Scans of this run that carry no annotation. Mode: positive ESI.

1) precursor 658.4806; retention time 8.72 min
{81.0295, 71}
{108.0834, 55}
{166.1274, 44}
{283.2640, 57}
{619.4254, 43}
{638.6000, 45}
{655.3405, 52}
{655.4922, 65}
{656.4479, 100}
{658.4872, 64}

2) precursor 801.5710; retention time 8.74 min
{228.2053, 1}
{309.2809, 2}
{797.5188, 1}
{797.5760, 1}
{798.2092, 1}
{798.5456, 2}
{798.6085, 1}
{799.5303, 1}
{799.5834, 2}
{801.5699, 100}

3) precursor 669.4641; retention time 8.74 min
{108.0879, 4}
{133.0800, 4}
{184.0715, 4}
{190.1464, 6}
{233.1776, 7}
{666.5385, 6}
{666.9540, 7}
{667.4473, 7}
{667.4952, 12}
{669.4647, 100}

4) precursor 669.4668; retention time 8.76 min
{117.0892, 4}
{195.1521, 2}
{214.1512, 4}
{272.1950, 5}
{291.1934, 3}
{658.9703, 2}
{666.9847, 5}
{667.4111, 3}
{667.4883, 9}
{669.4638, 100}

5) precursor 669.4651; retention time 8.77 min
{168.1095, 2}
{173.1552, 3}
{244.1665, 2}
{272.1951, 4}
{301.2158, 3}
{666.9812, 7}
{667.4348, 3}
{667.5045, 7}
{667.9277, 5}
{669.4683, 100}

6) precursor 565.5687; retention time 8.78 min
{282.2771, 71}
{283.2815, 38}
{299.3079, 24}
{309.3266, 18}
{310.3076, 100}
{311.3124, 45}
{327.3317, 25}
{563.3664, 16}
{563.4250, 26}
{565.5688, 85}

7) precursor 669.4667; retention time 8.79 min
{117.0903, 4}
{391.2367, 3}
{666.5205, 3}
{666.7268, 3}
{666.9516, 6}
{667.4225, 3}
{667.4877, 4}
{667.6047, 3}
{667.9417, 5}
{669.4660, 100}

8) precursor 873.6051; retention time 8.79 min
{307.2707, 9}
{309.2806, 11}
{869.5282, 12}
{869.5983, 15}
{870.0727, 38}
{870.5692, 14}
{870.6432, 7}
{871.0942, 9}
{871.6149, 27}
{873.6004, 100}

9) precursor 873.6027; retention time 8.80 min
{184.0826, 6}
{310.2892, 8}
{761.8737, 5}
{869.5492, 10}
{869.6085, 9}
{870.0711, 31}
{870.5746, 15}
{871.0684, 7}
{871.6100, 38}
{873.6011, 100}

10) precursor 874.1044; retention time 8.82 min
{309.2782, 8}
{790.5312, 6}
{870.0785, 9}
{870.5693, 12}
{871.0712, 6}
{871.5532, 10}
{871.6031, 13}
{872.0969, 8}
{872.5924, 26}
{874.1053, 100}

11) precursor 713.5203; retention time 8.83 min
{117.0884, 3}
{233.1737, 3}
{283.2678, 5}
{307.2650, 4}
{309.2816, 7}
{489.3340, 4}
{709.4573, 4}
{709.5427, 3}
{711.4984, 4}
{713.5175, 100}

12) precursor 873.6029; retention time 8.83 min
{311.2986, 7}
{712.4950, 5}
{790.5292, 5}
{869.5637, 6}
{870.0686, 17}
{870.5749, 10}
{871.0663, 7}
{871.5819, 11}
{871.6180, 8}
{873.6028, 100}

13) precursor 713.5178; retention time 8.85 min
{307.2596, 6}
{311.2957, 5}
{709.4847, 5}
{709.9606, 5}
{710.0016, 5}
{710.9553, 6}
{711.4464, 6}
{711.4834, 5}
{711.5543, 5}
{713.5195, 100}

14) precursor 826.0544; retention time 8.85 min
{101.0593, 42}
{115.0714, 33}
{117.0932, 35}
{127.0797, 30}
{307.2642, 43}
{309.2763, 98}
{310.2859, 50}
{823.0361, 31}
{823.5392, 100}
{824.5234, 50}

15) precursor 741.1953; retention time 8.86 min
{262.2517, 72}
{299.0634, 100}
{300.0590, 35}
{415.0358, 55}
{429.0842, 37}
{503.1129, 42}
{737.4957, 73}
{737.9942, 68}
{738.4935, 57}
{739.0070, 38}

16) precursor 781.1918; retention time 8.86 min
{233.1701, 23}
{300.0598, 31}
{307.2639, 33}
{309.2789, 100}
{310.2840, 23}
{777.5075, 26}
{777.5836, 31}
{778.5649, 26}
{779.5346, 45}
{781.1889, 67}

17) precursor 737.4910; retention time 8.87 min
{132.9865, 20}
{262.2554, 32}
{299.0620, 30}
{307.2515, 26}
{309.2773, 29}
{562.5091, 21}
{733.5604, 22}
{735.4927, 60}
{735.9875, 37}
{737.4951, 100}

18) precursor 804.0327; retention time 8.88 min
{157.1186, 14}
{175.1309, 17}
{307.2793, 18}
{308.2679, 14}
{309.2758, 38}
{800.4398, 15}
{800.5034, 19}
{801.5505, 15}
{801.5933, 13}
{804.0336, 100}

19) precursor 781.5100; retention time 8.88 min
{123.0859, 13}
{175.1299, 21}
{307.2636, 18}
{309.2757, 39}
{501.2971, 12}
{777.5386, 12}
{779.0419, 12}
{779.4908, 16}
{779.5580, 21}
{781.5173, 100}

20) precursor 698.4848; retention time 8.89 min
{177.1137, 11}
{309.2875, 16}
{323.0910, 10}
{363.7407, 13}
{417.2759, 13}
{419.2324, 20}
{694.9623, 13}
{695.4598, 15}
{696.4944, 15}
{698.4855, 100}

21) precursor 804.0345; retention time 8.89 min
{215.1486, 12}
{309.2770, 16}
{310.2840, 14}
{323.2513, 13}
{800.0230, 12}
{800.5331, 15}
{801.0410, 13}
{801.5586, 32}
{802.0658, 18}
{804.0297, 100}

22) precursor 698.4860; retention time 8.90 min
{263.2377, 5}
{283.2639, 7}
{287.1481, 8}
{309.2842, 14}
{367.1064, 6}
{421.3776, 6}
{695.5168, 6}
{696.0055, 14}
{696.7996, 8}
{698.4862, 100}

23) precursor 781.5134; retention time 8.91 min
{233.1662, 11}
{307.2593, 39}
{309.2794, 22}
{497.3167, 13}
{777.5264, 13}
{777.5719, 13}
{778.5105, 10}
{779.4850, 14}
{779.5215, 13}
{781.5172, 100}

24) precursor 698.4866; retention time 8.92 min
{308.2722, 4}
{309.2678, 5}
{311.2918, 4}
{367.1124, 5}
{417.2940, 4}
{694.9654, 4}
{695.4457, 4}
{695.9744, 5}
{696.4694, 9}
{698.4866, 100}

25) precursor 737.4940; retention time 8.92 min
{145.1137, 8}
{185.1307, 8}
{307.2612, 15}
{309.2778, 37}
{310.2838, 18}
{715.5424, 8}
{735.5103, 12}
{735.6281, 11}
{735.9680, 11}
{737.4926, 100}

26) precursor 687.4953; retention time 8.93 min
{81.0311, 37}
{115.1111, 49}
{173.1515, 60}
{185.1351, 100}
{214.1554, 98}
{231.1904, 27}
{243.1759, 69}
{309.2791, 40}
{685.4793, 39}
{685.5121, 55}

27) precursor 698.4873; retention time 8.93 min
{283.2577, 4}
{307.2661, 4}
{309.2750, 11}
{310.2844, 5}
{552.8166, 5}
{695.5319, 5}
{695.9988, 6}
{696.5233, 6}
{696.9775, 5}
{698.4876, 100}

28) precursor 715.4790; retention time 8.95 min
{245.2274, 23}
{265.2496, 11}
{283.2650, 19}
{307.2599, 30}
{309.2784, 37}
{385.2962, 13}
{389.2534, 13}
{713.4891, 47}
{713.5346, 22}
{715.4835, 100}

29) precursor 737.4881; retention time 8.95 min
{133.0795, 6}
{263.2314, 7}
{309.2754, 12}
{444.2802, 9}
{505.3475, 8}
{734.5070, 12}
{735.0111, 12}
{735.5109, 11}
{735.5446, 14}
{737.4877, 100}

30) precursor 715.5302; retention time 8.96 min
{175.1327, 11}
{308.2906, 10}
{309.2759, 45}
{310.2927, 10}
{504.8767, 10}
{679.4487, 9}
{713.4890, 19}
{713.5673, 9}
{713.9784, 21}
{715.5291, 100}

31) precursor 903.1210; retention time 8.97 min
{309.2774, 16}
{310.2735, 11}
{737.4916, 18}
{825.5456, 14}
{899.1424, 11}
{899.6382, 19}
{900.1526, 10}
{900.6453, 24}
{901.6127, 46}
{903.1275, 100}

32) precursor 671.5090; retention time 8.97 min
{117.0941, 6}
{137.1077, 7}
{159.1216, 8}
{233.1743, 7}
{307.2560, 7}
{309.2740, 9}
{669.4380, 10}
{669.4963, 9}
{669.9509, 11}
{671.5067, 100}

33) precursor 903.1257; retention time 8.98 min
{197.1151, 7}
{283.2625, 6}
{309.2775, 8}
{612.4072, 6}
{899.0997, 5}
{899.6511, 13}
{900.0683, 7}
{900.6135, 18}
{901.6112, 30}
{903.1244, 100}

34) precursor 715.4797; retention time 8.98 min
{272.1971, 11}
{283.2628, 9}
{309.2796, 49}
{310.2823, 13}
{711.4773, 9}
{711.5710, 9}
{712.4694, 12}
{713.4866, 12}
{713.5408, 13}
{715.4847, 100}

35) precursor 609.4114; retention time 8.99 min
{114.1326, 6}
{260.2394, 9}
{267.2004, 6}
{281.0643, 7}
{285.1992, 10}
{293.2126, 8}
{367.3546, 6}
{438.2960, 6}
{607.3995, 6}
{609.4103, 100}

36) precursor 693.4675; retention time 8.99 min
{108.0860, 16}
{265.2549, 14}
{308.2574, 13}
{309.2783, 56}
{310.2816, 16}
{673.9625, 14}
{690.4876, 15}
{691.4608, 12}
{691.5024, 26}
{693.4641, 100}

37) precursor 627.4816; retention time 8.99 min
{117.0895, 8}
{190.9037, 19}
{245.9384, 7}
{309.2793, 5}
{317.1733, 5}
{623.0281, 8}
{624.0321, 42}
{625.0396, 12}
{625.4312, 5}
{627.4819, 100}

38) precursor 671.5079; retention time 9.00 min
{117.0914, 18}
{133.0845, 24}
{175.1288, 24}
{309.2739, 31}
{310.2791, 16}
{325.1711, 18}
{435.3553, 21}
{568.3663, 18}
{669.4662, 39}
{671.5065, 100}

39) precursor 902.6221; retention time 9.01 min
{184.0734, 7}
{277.2072, 3}
{368.2322, 4}
{424.2815, 3}
{899.6190, 14}
{900.1335, 8}
{900.6319, 8}
{901.0626, 5}
{901.0977, 6}
{902.6235, 100}

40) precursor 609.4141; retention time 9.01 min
{108.0861, 8}
{285.2034, 14}
{310.2620, 8}
{329.2267, 16}
{330.2348, 14}
{389.2509, 11}
{391.1925, 10}
{487.3354, 8}
{607.3815, 9}
{609.4071, 100}

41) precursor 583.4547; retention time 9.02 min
{117.0908, 7}
{123.0942, 6}
{161.1353, 6}
{201.1368, 6}
{247.1262, 6}
{393.9891, 6}
{455.9897, 7}
{484.3549, 6}
{581.4431, 7}
{583.4523, 100}

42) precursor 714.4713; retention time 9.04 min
{137.1058, 24}
{175.1285, 21}
{279.2349, 18}
{309.2832, 29}
{487.3298, 16}
{505.3394, 14}
{669.8256, 16}
{711.5369, 22}
{712.4744, 44}
{714.4782, 100}

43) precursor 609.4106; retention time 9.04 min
{151.0752, 45}
{206.0678, 43}
{279.0593, 100}
{285.2047, 52}
{309.2737, 46}
{329.2316, 88}
{590.7419, 41}
{606.4311, 74}
{607.3911, 52}
{607.4326, 59}

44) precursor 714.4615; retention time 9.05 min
{195.1461, 21}
{215.1547, 19}
{279.2294, 16}
{323.2532, 18}
{429.2621, 15}
{702.5447, 15}
{711.5225, 20}
{711.5698, 21}
{712.4733, 17}
{714.4708, 100}

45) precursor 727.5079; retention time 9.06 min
{186.1107, 14}
{310.2876, 12}
{313.2003, 14}
{724.2305, 16}
{724.5305, 15}
{725.0154, 26}
{725.2410, 28}
{725.5364, 19}
{726.0015, 13}
{727.5054, 100}

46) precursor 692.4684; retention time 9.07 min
{95.0905, 21}
{159.1182, 21}
{224.1674, 21}
{309.2864, 27}
{310.2787, 33}
{332.2232, 22}
{688.4650, 23}
{689.5058, 51}
{690.4630, 29}
{692.4641, 100}

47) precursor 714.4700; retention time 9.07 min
{81.0315, 39}
{115.1129, 22}
{174.1604, 22}
{214.1531, 36}
{233.1760, 22}
{309.2819, 24}
{311.2963, 21}
{427.2939, 21}
{711.5014, 34}
{714.4698, 100}

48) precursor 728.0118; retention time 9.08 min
{109.0971, 13}
{159.1392, 11}
{309.2744, 11}
{723.9888, 13}
{724.9809, 14}
{725.0508, 13}
{725.5013, 13}
{725.9683, 14}
{726.0314, 14}
{728.0085, 100}

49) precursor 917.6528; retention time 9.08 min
{87.0406, 8}
{177.1158, 8}
{251.1881, 8}
{309.2878, 8}
{913.6699, 9}
{914.1039, 13}
{914.6226, 8}
{915.5807, 10}
{915.6281, 8}
{917.6505, 100}

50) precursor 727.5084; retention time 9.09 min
{215.1499, 7}
{723.9725, 9}
{724.2554, 5}
{724.5554, 5}
{724.7365, 5}
{724.9876, 4}
{725.0372, 6}
{725.4896, 7}
{725.5291, 17}
{727.5085, 100}

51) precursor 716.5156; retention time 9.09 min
{115.1116, 41}
{173.1516, 39}
{214.1558, 20}
{301.2197, 25}
{464.7002, 16}
{713.4957, 22}
{714.1495, 17}
{714.2231, 22}
{714.4734, 100}
{714.9676, 71}

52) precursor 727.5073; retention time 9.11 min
{173.1526, 6}
{228.1474, 4}
{261.2202, 3}
{475.3095, 4}
{723.9968, 7}
{724.5177, 5}
{724.9879, 4}
{725.0219, 7}
{725.5279, 12}
{727.5080, 100}

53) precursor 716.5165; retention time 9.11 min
{173.1559, 39}
{185.1348, 35}
{214.1517, 27}
{231.1918, 25}
{243.1735, 31}
{369.2531, 22}
{713.4785, 27}
{713.9884, 18}
{714.4753, 100}
{714.9724, 59}

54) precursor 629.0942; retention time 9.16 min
{117.0912, 15}
{137.1048, 9}
{186.1214, 10}
{190.9029, 16}
{195.1467, 10}
{267.1809, 12}
{625.4538, 10}
{626.9195, 15}
{627.4560, 16}
{629.0953, 100}

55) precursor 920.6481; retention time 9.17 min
{115.0737, 54}
{117.0899, 100}
{175.1306, 78}
{186.1214, 46}
{215.1387, 44}
{273.1905, 65}
{331.2312, 41}
{916.6138, 67}
{917.1085, 69}
{917.5873, 41}

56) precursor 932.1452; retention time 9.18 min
{169.1165, 6}
{287.1531, 6}
{291.2216, 6}
{929.1240, 8}
{929.1828, 13}
{929.6647, 17}
{930.1435, 6}
{930.5607, 6}
{930.6411, 21}
{932.1436, 100}

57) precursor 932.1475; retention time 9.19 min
{309.2711, 5}
{426.1411, 7}
{801.5355, 5}
{928.1340, 7}
{929.2166, 6}
{929.5764, 6}
{929.6657, 16}
{930.3005, 6}
{930.6436, 15}
{932.1521, 100}

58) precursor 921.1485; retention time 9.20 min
{117.0891, 53}
{175.1281, 46}
{186.1268, 47}
{244.1664, 47}
{273.1814, 44}
{679.4636, 47}
{911.6418, 51}
{916.6374, 69}
{917.1331, 89}
{917.6241, 100}

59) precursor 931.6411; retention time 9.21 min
{122.0972, 10}
{287.1909, 7}
{293.7087, 7}
{333.1643, 8}
{333.2765, 8}
{848.0784, 11}
{927.6543, 8}
{929.0734, 7}
{929.6571, 17}
{931.6439, 100}

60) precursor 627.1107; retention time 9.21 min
{175.1350, 4}
{289.9418, 5}
{311.9500, 5}
{393.9664, 4}
{479.9905, 5}
{542.0059, 11}
{622.0186, 4}
{623.0248, 8}
{624.0354, 100}
{625.0383, 10}

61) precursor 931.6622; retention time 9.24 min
{121.0706, 69}
{214.1421, 78}
{273.1488, 71}
{460.2935, 60}
{848.5848, 95}
{927.6400, 81}
{928.9202, 60}
{929.1852, 100}
{929.6891, 97}
{929.9687, 62}

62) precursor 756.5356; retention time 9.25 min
{173.1622, 11}
{215.1632, 15}
{308.2842, 11}
{309.2767, 10}
{311.3027, 10}
{753.0486, 11}
{753.5278, 19}
{753.5838, 18}
{754.5470, 18}
{756.5249, 100}

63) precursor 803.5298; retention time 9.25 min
{99.0786, 76}
{166.1256, 69}
{175.1371, 66}
{233.1763, 65}
{273.1906, 72}
{307.2669, 74}
{799.5673, 65}
{800.5673, 85}
{801.5527, 100}
{801.6066, 100}

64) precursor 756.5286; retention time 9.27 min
{415.9458, 9}
{498.3451, 9}
{752.5292, 12}
{753.5436, 10}
{753.5821, 10}
{754.0483, 15}
{754.5052, 12}
{754.5404, 18}
{754.9950, 15}
{756.5277, 100}

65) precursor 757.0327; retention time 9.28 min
{108.0884, 7}
{215.0856, 6}
{307.6689, 5}
{309.2776, 7}
{606.0873, 5}
{698.1362, 5}
{753.5909, 15}
{755.0517, 11}
{755.5052, 5}
{757.0288, 100}

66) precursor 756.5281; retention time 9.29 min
{117.0914, 8}
{233.1774, 4}
{309.2931, 4}
{753.4746, 4}
{753.5357, 4}
{753.6010, 4}
{754.0551, 9}
{754.5608, 15}
{754.9904, 5}
{756.5283, 100}

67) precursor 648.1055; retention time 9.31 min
{108.0877, 13}
{117.0919, 22}
{233.1725, 12}
{311.1956, 12}
{329.2277, 11}
{644.9350, 22}
{645.1801, 17}
{645.5110, 14}
{646.4675, 22}
{648.1071, 100}

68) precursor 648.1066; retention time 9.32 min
{108.0883, 12}
{117.0928, 19}
{137.1043, 20}
{166.1273, 13}
{311.2152, 13}
{644.4308, 17}
{645.4506, 12}
{645.5091, 14}
{645.9444, 13}
{648.1093, 100}

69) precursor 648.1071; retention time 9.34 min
{101.0974, 12}
{117.0871, 11}
{215.1499, 7}
{233.1822, 7}
{366.2320, 6}
{525.8629, 10}
{624.9855, 7}
{644.6733, 10}
{644.9972, 6}
{648.1043, 100}

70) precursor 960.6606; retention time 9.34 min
{145.0981, 8}
{190.9012, 9}
{274.1747, 10}
{323.2419, 7}
{952.7698, 8}
{956.7313, 11}
{957.4843, 8}
{958.3243, 12}
{958.6365, 11}
{960.6561, 100}

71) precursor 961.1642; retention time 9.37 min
{133.0844, 8}
{283.2722, 8}
{852.9285, 8}
{957.6942, 9}
{958.0023, 16}
{958.1783, 13}
{958.3271, 10}
{958.6781, 10}
{959.6516, 29}
{961.1597, 100}

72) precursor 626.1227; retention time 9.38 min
{622.0319, 14}
{623.0312, 100}
{624.0353, 19}

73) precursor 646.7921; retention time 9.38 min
{115.0798, 89}
{117.0894, 100}
{137.1296, 78}
{175.1342, 85}
{179.0693, 72}
{209.0877, 74}
{233.1666, 98}
{331.2004, 89}
{619.4033, 96}
{645.1889, 76}

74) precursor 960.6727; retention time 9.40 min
{155.0652, 10}
{179.0708, 19}
{292.2274, 10}
{690.5037, 10}
{795.7014, 13}
{957.6811, 24}
{957.9282, 10}
{957.9916, 31}
{958.6702, 21}
{960.6609, 100}

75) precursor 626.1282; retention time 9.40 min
{541.0045, 6}
{622.0356, 10}
{623.0314, 100}
{624.0351, 18}

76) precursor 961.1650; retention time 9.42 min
{190.8990, 11}
{223.2126, 11}
{359.2457, 13}
{814.5575, 10}
{845.0849, 9}
{911.6566, 11}
{957.6535, 23}
{958.0215, 14}
{958.1813, 19}
{961.1578, 100}

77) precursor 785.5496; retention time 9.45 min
{505.3297, 23}
{781.5148, 26}
{782.0211, 26}
{782.2958, 17}
{782.5269, 26}
{782.6342, 22}
{783.0459, 22}
{783.2195, 22}
{783.5256, 19}
{785.5472, 100}

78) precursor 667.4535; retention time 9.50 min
{117.0903, 9}
{247.8265, 7}
{254.9599, 9}
{257.1610, 9}
{505.3563, 7}
{562.3643, 7}
{648.6514, 7}
{664.4568, 12}
{665.4715, 14}
{667.4532, 100}

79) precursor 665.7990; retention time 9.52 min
{117.0912, 100}
{133.0655, 92}
{213.1588, 71}
{292.2925, 86}
{313.1966, 80}
{430.0812, 78}
{440.2522, 69}
{648.5643, 78}
{663.4143, 84}
{663.4783, 100}

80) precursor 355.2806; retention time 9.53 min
{85.0668, 10}
{123.0396, 8}
{167.0690, 8}
{238.2217, 8}
{261.2198, 8}
{290.8474, 7}
{295.1641, 7}
{336.3136, 8}
{353.1562, 7}
{355.2844, 100}

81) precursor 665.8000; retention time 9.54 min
{117.0870, 49}
{137.1065, 64}
{247.1806, 59}
{285.8506, 52}
{297.1898, 100}
{335.1952, 48}
{339.2085, 51}
{383.1587, 49}
{660.4587, 55}
{663.4398, 55}

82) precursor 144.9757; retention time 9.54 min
{121.9426, 4}
{121.9660, 100}
{123.9598, 8}
{131.9620, 61}

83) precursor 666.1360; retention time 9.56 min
{247.8337, 84}
{293.2151, 76}
{340.9712, 76}
{401.9225, 68}
{439.2053, 100}
{498.0416, 66}
{499.5160, 78}
{525.8513, 66}
{584.3759, 74}
{660.7792, 68}

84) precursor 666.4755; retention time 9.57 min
{81.0294, 62}
{144.0746, 47}
{254.0378, 42}
{302.7155, 75}
{389.2556, 100}
{466.2998, 53}
{496.8511, 51}
{597.3733, 43}
{663.5008, 40}
{664.4802, 66}

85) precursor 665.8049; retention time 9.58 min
{117.0895, 81}
{123.0440, 49}
{175.1312, 71}
{233.1759, 64}
{273.1819, 67}
{331.2066, 39}
{345.2343, 48}
{662.7651, 47}
{663.4532, 75}
{665.8030, 100}

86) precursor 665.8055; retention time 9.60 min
{99.0814, 57}
{117.0890, 100}
{175.1350, 37}
{186.1240, 88}
{267.1511, 33}
{305.8927, 47}
{409.2654, 36}
{495.2548, 46}
{663.4503, 34}
{663.4832, 37}

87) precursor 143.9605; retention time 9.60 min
{85.0644, 6}
{114.9556, 5}
{115.9633, 6}
{121.9659, 100}
{122.8647, 5}
{125.9723, 7}
{126.9742, 7}
{131.9594, 35}

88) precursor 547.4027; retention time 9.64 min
{113.1334, 10}
{137.0164, 8}
{193.0149, 53}
{305.1386, 100}
{306.1377, 35}
{307.1403, 8}
{323.1475, 41}
{545.3640, 10}
{545.3992, 18}
{545.4520, 14}

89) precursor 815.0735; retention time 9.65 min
{448.3132, 22}
{594.8572, 15}
{737.9877, 16}
{811.5623, 43}
{812.0905, 30}
{812.2357, 24}
{812.6120, 18}
{812.8851, 20}
{813.2620, 17}
{815.0751, 100}

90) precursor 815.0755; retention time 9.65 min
{117.0889, 11}
{311.2888, 10}
{501.8513, 11}
{728.4886, 11}
{811.5692, 17}
{811.8038, 14}
{812.0534, 11}
{812.5909, 30}
{813.5565, 17}
{815.0687, 100}

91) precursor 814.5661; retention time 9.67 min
{157.1221, 11}
{524.3304, 9}
{525.3505, 8}
{728.4835, 9}
{810.4979, 7}
{811.0684, 7}
{811.2958, 7}
{812.0595, 8}
{812.5789, 10}
{814.5703, 100}

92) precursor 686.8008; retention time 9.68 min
{81.0317, 11}
{166.1249, 15}
{247.8260, 12}
{277.2167, 11}
{333.2138, 13}
{683.5090, 12}
{683.9767, 16}
{684.4549, 24}
{684.9588, 18}
{686.8038, 100}

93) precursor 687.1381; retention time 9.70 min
{175.1343, 13}
{244.1718, 10}
{683.5102, 12}
{684.4559, 23}
{684.8010, 11}
{684.9438, 10}
{685.1472, 11}
{685.2094, 15}
{685.4602, 33}
{687.1313, 100}

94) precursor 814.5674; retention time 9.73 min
{181.1192, 8}
{397.2542, 9}
{496.3274, 18}
{584.4039, 8}
{671.4684, 8}
{679.4761, 9}
{728.9919, 10}
{811.5656, 18}
{812.1208, 9}
{814.5697, 100}

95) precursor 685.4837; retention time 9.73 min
{117.0905, 100}
{175.1443, 97}
{197.1017, 72}
{267.8571, 62}
{269.1465, 74}
{472.9226, 69}
{502.2033, 67}
{545.3557, 85}
{681.3207, 67}
{683.5368, 76}

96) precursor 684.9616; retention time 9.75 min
{160.0890, 43}
{215.1476, 46}
{305.8612, 49}
{313.2106, 42}
{403.2909, 39}
{438.7974, 38}
{681.4744, 100}
{682.0015, 53}
{683.4380, 40}
{684.9600, 99}

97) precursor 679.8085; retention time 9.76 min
{117.0899, 33}
{175.1338, 21}
{215.1422, 25}
{244.1637, 20}
{247.8306, 26}
{409.2603, 22}
{676.4531, 22}
{676.7886, 50}
{677.1273, 56}
{677.4543, 100}

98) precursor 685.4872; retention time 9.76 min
{117.0916, 100}
{244.1744, 59}
{247.8348, 47}
{330.7229, 46}
{438.8228, 51}
{516.0825, 45}
{613.8572, 54}
{654.3943, 46}
{679.4589, 60}
{682.4775, 65}

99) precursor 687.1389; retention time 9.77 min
{215.1472, 7}
{228.8161, 4}
{389.2505, 6}
{684.4568, 12}
{684.9683, 4}
{685.1446, 4}
{685.2433, 5}
{685.4508, 8}
{685.4949, 8}
{687.1359, 100}

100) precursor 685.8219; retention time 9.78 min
{113.1307, 62}
{117.0906, 80}
{157.1235, 62}
{247.8293, 98}
{254.1176, 65}
{286.8553, 87}
{291.1859, 85}
{349.1820, 63}
{389.2596, 100}
{682.4611, 62}

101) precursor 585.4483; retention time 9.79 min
{80.9513, 11}
{119.9586, 9}
{225.0805, 8}
{329.1115, 9}
{343.9809, 7}
{413.3749, 8}
{452.2122, 9}
{545.8975, 8}
{558.0157, 17}
{585.4443, 100}

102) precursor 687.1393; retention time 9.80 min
{87.0428, 6}
{190.9048, 4}
{244.1669, 4}
{247.8280, 4}
{683.4833, 5}
{684.4585, 20}
{684.9482, 8}
{685.4417, 15}
{685.4819, 15}
{687.1376, 100}

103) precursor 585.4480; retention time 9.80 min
{93.0695, 4}
{101.0486, 4}
{181.0820, 4}
{308.2253, 4}
{310.3092, 4}
{552.2775, 4}
{558.0164, 4}
{583.2940, 5}
{583.3881, 8}
{585.4455, 100}

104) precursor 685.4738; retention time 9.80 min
{115.0758, 49}
{215.1478, 48}
{233.1752, 38}
{247.8322, 100}
{389.2570, 38}
{417.0691, 37}
{438.2837, 44}
{619.0724, 43}
{641.2667, 43}
{685.4712, 40}

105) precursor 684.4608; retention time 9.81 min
{117.0922, 85}
{186.1221, 100}
{247.8314, 55}
{381.8058, 60}
{582.3840, 60}
{679.4653, 62}
{681.2222, 69}
{681.7170, 73}
{682.4944, 74}
{684.4636, 93}

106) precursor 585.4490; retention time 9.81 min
{80.9468, 3}
{89.0656, 2}
{115.0688, 2}
{248.8622, 3}
{267.1203, 2}
{303.8524, 2}
{529.3939, 3}
{558.0193, 3}
{583.3708, 2}
{585.4489, 100}

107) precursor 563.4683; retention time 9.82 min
{153.0556, 12}
{209.1169, 100}
{210.1201, 14}
{237.1104, 71}
{293.1721, 42}
{294.1732, 13}
{507.4102, 33}
{508.4178, 17}
{561.3922, 13}
{563.4636, 24}

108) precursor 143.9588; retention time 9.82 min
{84.0531, 5}
{114.9557, 10}
{115.9696, 4}
{121.9655, 100}
{123.9616, 6}
{131.9598, 63}
{133.9575, 4}
{143.9586, 5}

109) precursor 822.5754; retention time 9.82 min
{291.2133, 9}
{325.2148, 12}
{653.9259, 9}
{687.1331, 13}
{782.0390, 15}
{782.3151, 11}
{819.8801, 10}
{820.5622, 19}
{820.9266, 15}
{822.5658, 100}

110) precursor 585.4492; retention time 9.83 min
{153.0790, 3}
{181.0813, 3}
{212.0791, 3}
{283.1847, 3}
{400.7644, 3}
{530.3926, 3}
{558.0253, 7}
{582.7261, 3}
{583.3027, 3}
{585.4481, 100}

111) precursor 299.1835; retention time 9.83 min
{90.9772, 8}
{145.9252, 7}
{167.1094, 8}
{236.1599, 6}
{253.1819, 7}
{277.9197, 7}
{282.2759, 8}
{283.1729, 8}
{297.1306, 8}
{299.1850, 100}

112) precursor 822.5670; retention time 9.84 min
{351.7313, 11}
{505.3270, 10}
{563.3812, 14}
{603.9196, 10}
{812.7568, 10}
{819.0613, 12}
{819.5789, 30}
{820.0583, 30}
{820.5217, 13}
{822.5693, 100}

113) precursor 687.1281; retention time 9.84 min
{117.0896, 3}
{315.8679, 3}
{353.1527, 4}
{380.2432, 3}
{582.3807, 3}
{634.0912, 3}
{684.4573, 6}
{685.1603, 4}
{685.4420, 9}
{687.1342, 100}

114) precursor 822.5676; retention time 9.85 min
{117.0913, 13}
{247.8205, 10}
{254.1782, 11}
{559.3619, 14}
{684.9628, 10}
{714.5175, 11}
{723.1338, 10}
{819.0837, 21}
{820.5913, 13}
{822.5683, 100}

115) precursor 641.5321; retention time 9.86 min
{173.1152, 9}
{280.1916, 8}
{335.2476, 9}
{438.2878, 10}
{521.3396, 9}
{638.4510, 22}
{639.3298, 11}
{639.4066, 8}
{639.9521, 15}
{641.5308, 100}

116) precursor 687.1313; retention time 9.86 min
{117.0934, 5}
{175.1294, 6}
{350.1860, 8}
{505.3451, 6}
{629.8380, 6}
{679.4667, 6}
{684.6511, 6}
{685.4491, 11}
{685.5669, 6}
{687.1367, 100}

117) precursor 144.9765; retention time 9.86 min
{103.9520, 6}
{116.9728, 5}
{121.9657, 100}
{122.9718, 4}
{131.9609, 84}

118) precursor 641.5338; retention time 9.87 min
{79.0673, 7}
{108.0871, 7}
{166.1266, 6}
{203.0861, 8}
{619.0592, 6}
{638.3339, 6}
{638.4254, 7}
{638.4810, 12}
{639.4363, 6}
{641.5302, 100}
